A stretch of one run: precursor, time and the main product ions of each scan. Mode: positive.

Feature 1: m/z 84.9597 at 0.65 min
|m/z|abundance|
|---:|---:|
|84.911|9|
|84.960|1000|
|85.029|144|
|85.040|163|
|85.047|165|
|85.065|94|
|85.076|143|
|85.084|48|

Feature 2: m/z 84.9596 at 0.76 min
|m/z|abundance|
|---:|---:|
|84.960|1000|
|85.028|93|
|85.040|126|
|85.048|123|
|85.065|41|
|85.076|110|
|85.084|38|

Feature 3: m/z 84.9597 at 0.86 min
|m/z|abundance|
|---:|---:|
|84.960|1000|
|85.028|116|
|85.040|119|
|85.047|111|
|85.065|44|
|85.076|89|
|85.084|20|

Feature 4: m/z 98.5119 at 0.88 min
|m/z|abundance|
|---:|---:|
|77.999|72|
|87.004|1000|
|90.948|125|
|96.009|98|

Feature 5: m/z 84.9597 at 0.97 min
|m/z|abundance|
|---:|---:|
|84.960|1000|
|85.028|80|
|85.040|101|
|85.048|113|
|85.065|37|
|85.076|102|

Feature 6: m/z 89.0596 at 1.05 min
|m/z|abundance|
|---:|---:|
|87.004|1000|
|89.060|217|

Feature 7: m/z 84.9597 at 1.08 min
|m/z|abundance|
|---:|---:|
|84.960|1000|
|85.028|88|
|85.040|114|
|85.047|89|
|85.065|22|
|85.076|97|
|85.084|13|

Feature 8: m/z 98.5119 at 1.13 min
|m/z|abundance|
|---:|---:|
|77.999|53|
|87.004|1000|
|90.948|131|
|96.009|124|

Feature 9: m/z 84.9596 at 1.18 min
|m/z|abundance|
|---:|---:|
|81.867|9|
|84.960|1000|

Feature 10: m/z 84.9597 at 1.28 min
|m/z|abundance|
|---:|---:|
|80.062|11|
|84.960|1000|

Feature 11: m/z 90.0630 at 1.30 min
|m/z|abundance|
|---:|---:|
|79.018|1000|
|87.004|50|
|88.023|647|
|90.063|141|

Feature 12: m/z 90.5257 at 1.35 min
|m/z|abundance|
|---:|---:|
|79.018|1000|
|88.023|455|

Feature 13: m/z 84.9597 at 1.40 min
|m/z|abundance|
|---:|---:|
|84.960|1000|
|85.028|91|
|85.040|114|
|85.047|88|
|85.065|20|
|85.076|94|
|85.084|15|

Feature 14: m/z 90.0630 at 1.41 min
|m/z|abundance|
|---:|---:|
|79.018|1000|
|87.004|46|
|88.023|448|
|90.063|98|

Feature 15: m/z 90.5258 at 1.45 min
|m/z|abundance|
|---:|---:|
|76.515|148|
|79.018|1000|
|88.023|469|

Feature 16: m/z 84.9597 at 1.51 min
|m/z|abundance|
|---:|---:|
|84.960|1000|
|85.028|108|
|85.040|142|
|85.047|114|
|85.065|29|
|85.076|115|
|85.084|22|

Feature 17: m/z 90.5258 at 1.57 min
|m/z|abundance|
|---:|---:|
|76.515|175|
|79.018|1000|
|88.023|485|

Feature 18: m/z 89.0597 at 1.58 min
|m/z|abundance|
|---:|---:|
|87.004|1000|
|89.060|415|

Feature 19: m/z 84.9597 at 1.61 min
|m/z|abundance|
|---:|---:|
|84.960|1000|
|85.028|98|
|85.040|131|
|85.048|139|
|85.065|37|
|85.076|129|

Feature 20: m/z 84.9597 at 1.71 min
|m/z|abundance|
|---:|---:|
|84.960|1000|
|85.028|121|
|85.040|162|
|85.048|109|
|85.065|38|
|85.076|126|
|85.084|24|

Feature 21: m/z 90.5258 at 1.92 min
|m/z|abundance|
|---:|---:|
|79.018|1000|
|88.023|553|

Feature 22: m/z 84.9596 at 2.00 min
|m/z|abundance|
|---:|---:|
|84.960|1000|
|85.028|106|
|85.040|213|
|85.048|130|
|85.065|36|
|85.076|174|
|85.084|38|

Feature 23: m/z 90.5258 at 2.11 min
|m/z|abundance|
|---:|---:|
|79.018|1000|
|88.023|500|

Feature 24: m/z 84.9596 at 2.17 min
|m/z|abundance|
|---:|---:|
|84.960|1000|
|85.028|65|
|85.040|246|
|85.048|95|
|85.065|43|
|85.076|145|
|85.084|43|

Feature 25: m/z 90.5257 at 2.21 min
|m/z|abundance|
|---:|---:|
|79.018|1000|
|88.023|597|

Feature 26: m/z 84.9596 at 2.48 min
|m/z|abundance|
|---:|---:|
|84.960|1000|
|85.029|67|
|85.040|220|
|85.048|54|
|85.065|50|
|85.076|225|
|85.084|30|

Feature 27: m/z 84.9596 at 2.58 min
|m/z|abundance|
|---:|---:|
|84.960|1000|
|85.029|43|
|85.040|257|
|85.048|101|
|85.065|46|
|85.076|176|

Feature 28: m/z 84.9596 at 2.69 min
|m/z|abundance|
|---:|---:|
|84.960|1000|
|85.028|54|
|85.040|216|
|85.047|64|
|85.065|50|
|85.076|146|

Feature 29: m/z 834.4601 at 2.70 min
|m/z|abundance|
|---:|---:|
|86.096|307|
|136.076|793|
|185.165|120|
|197.127|109|
|215.139|155|
|229.154|788|
|237.122|195|
|265.118|685|
|293.113|1000|
|296.196|126|
|314.207|117|
|330.202|240|
|392.181|311|
|394.159|196|
|475.216|110|
|493.227|176|
|588.302|194|
|606.314|249|

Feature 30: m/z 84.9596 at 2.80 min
|m/z|abundance|
|---:|---:|
|84.960|1000|
|85.029|62|
|85.040|209|
|85.047|46|
|85.065|39|
|85.076|180|

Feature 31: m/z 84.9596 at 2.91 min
|m/z|abundance|
|---:|---:|
|84.960|1000|
|85.029|59|
|85.040|208|
|85.047|35|
|85.065|35|
|85.076|225|
|85.084|30|

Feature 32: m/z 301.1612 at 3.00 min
|m/z|abundance|
|---:|---:|
|283.151|892|
|301.163|1000|

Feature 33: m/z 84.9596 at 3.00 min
|m/z|abundance|
|---:|---:|
|84.960|1000|
|85.028|123|
|85.040|170|
|85.047|35|
|85.065|42|
|85.076|229|

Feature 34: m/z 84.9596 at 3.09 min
|m/z|abundance|
|---:|---:|
|84.960|1000|
|85.029|38|
|85.040|260|
|85.047|50|
|85.065|44|
|85.076|161|

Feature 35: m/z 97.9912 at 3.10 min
|m/z|abundance|
|---:|---:|
|78.095|123|
|81.070|174|
|87.004|1000|
|90.948|266|

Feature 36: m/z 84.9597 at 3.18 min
|m/z|abundance|
|---:|---:|
|84.911|59|
|84.960|1000|
|85.029|83|
|85.040|255|
|85.048|130|
|85.065|42|
|85.076|290|
|85.084|53|

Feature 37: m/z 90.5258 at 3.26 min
|m/z|abundance|
|---:|---:|
|79.018|1000|
|88.023|760|

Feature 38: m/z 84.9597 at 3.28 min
|m/z|abundance|
|---:|---:|
|84.960|1000|
|85.028|69|
|85.040|250|
|85.048|71|
|85.076|188|

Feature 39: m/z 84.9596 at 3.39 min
|m/z|abundance|
|---:|---:|
|84.960|1000|
|85.028|60|
|85.040|244|
|85.065|43|
|85.076|208|

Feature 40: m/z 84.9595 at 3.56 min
|m/z|abundance|
|---:|---:|
|84.960|1000|
|85.028|61|
|85.040|332|
|85.047|53|
|85.076|287|

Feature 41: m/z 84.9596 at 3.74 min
|m/z|abundance|
|---:|---:|
|84.960|1000|
|85.029|78|
|85.040|279|
|85.048|146|
|85.076|235|

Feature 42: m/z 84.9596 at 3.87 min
|m/z|abundance|
|---:|---:|
|84.960|1000|
|85.028|96|
|85.040|320|
|85.076|325|
|85.084|70|

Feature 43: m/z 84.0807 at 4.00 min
|m/z|abundance|
|---:|---:|
|84.044|1000|
|84.081|433|

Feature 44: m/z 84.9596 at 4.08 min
|m/z|abundance|
|---:|---:|
|84.911|71|
|84.960|1000|
|85.029|85|
|85.040|297|
|85.048|63|
|85.065|71|
|85.076|364|

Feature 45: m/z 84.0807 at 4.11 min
|m/z|abundance|
|---:|---:|
|84.044|1000|
|84.081|393|

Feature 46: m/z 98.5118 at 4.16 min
|m/z|abundance|
|---:|---:|
|77.999|49|
|81.045|54|
|87.004|1000|
|90.948|213|

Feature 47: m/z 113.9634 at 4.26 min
|m/z|abundance|
|---:|---:|
|86.060|218|
|90.948|1000|
|91.001|63|
|91.057|131|
|108.958|285|
|113.963|264|

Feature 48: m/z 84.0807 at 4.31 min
|m/z|abundance|
|---:|---:|
|84.044|1000|
|84.056|149|
|84.081|547|

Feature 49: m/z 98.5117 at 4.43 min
|m/z|abundance|
|---:|---:|
|81.045|43|
|87.004|1000|
|90.948|197|
|96.009|76|

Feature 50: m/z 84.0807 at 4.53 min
|m/z|abundance|
|---:|---:|
|84.044|1000|
|84.056|145|
|84.081|520|

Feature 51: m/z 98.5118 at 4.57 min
|m/z|abundance|
|---:|---:|
|81.045|81|
|87.004|1000|
|90.948|128|
|96.009|83|

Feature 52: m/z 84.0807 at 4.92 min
|m/z|abundance|
|---:|---:|
|84.044|1000|
|84.056|161|
|84.081|702|

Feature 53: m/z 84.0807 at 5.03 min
|m/z|abundance|
|---:|---:|
|84.044|1000|
|84.056|150|
|84.081|493|

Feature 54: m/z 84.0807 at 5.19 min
|m/z|abundance|
|---:|---:|
|84.044|1000|
|84.056|162|
|84.081|586|

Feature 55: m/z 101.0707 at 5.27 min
|m/z|abundance|
|---:|---:|
|84.045|55|
|101.071|1000|

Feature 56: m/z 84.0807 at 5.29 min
|m/z|abundance|
|---:|---:|
|77.099|40|
|79.210|37|
|84.081|1000|

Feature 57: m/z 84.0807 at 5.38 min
|m/z|abundance|
|---:|---:|
|81.615|52|
|84.081|1000|

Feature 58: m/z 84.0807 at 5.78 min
|m/z|abundance|
|---:|---:|
|83.784|14|
|84.044|1000|
|84.055|136|
|84.081|278|

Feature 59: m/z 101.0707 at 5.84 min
|m/z|abundance|
|---:|---:|
|91.037|53|
|101.071|1000|

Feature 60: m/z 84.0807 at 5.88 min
|m/z|abundance|
|---:|---:|
|75.692|50|
|84.081|1000|

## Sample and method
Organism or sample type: Homo sapiens
Mass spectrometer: Q Exactive
Clinical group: no disease reported
Method: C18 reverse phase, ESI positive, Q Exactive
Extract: methanol-water (1:1)
Material: tooth powder
Project: phase2 1000 teeth
MassIVE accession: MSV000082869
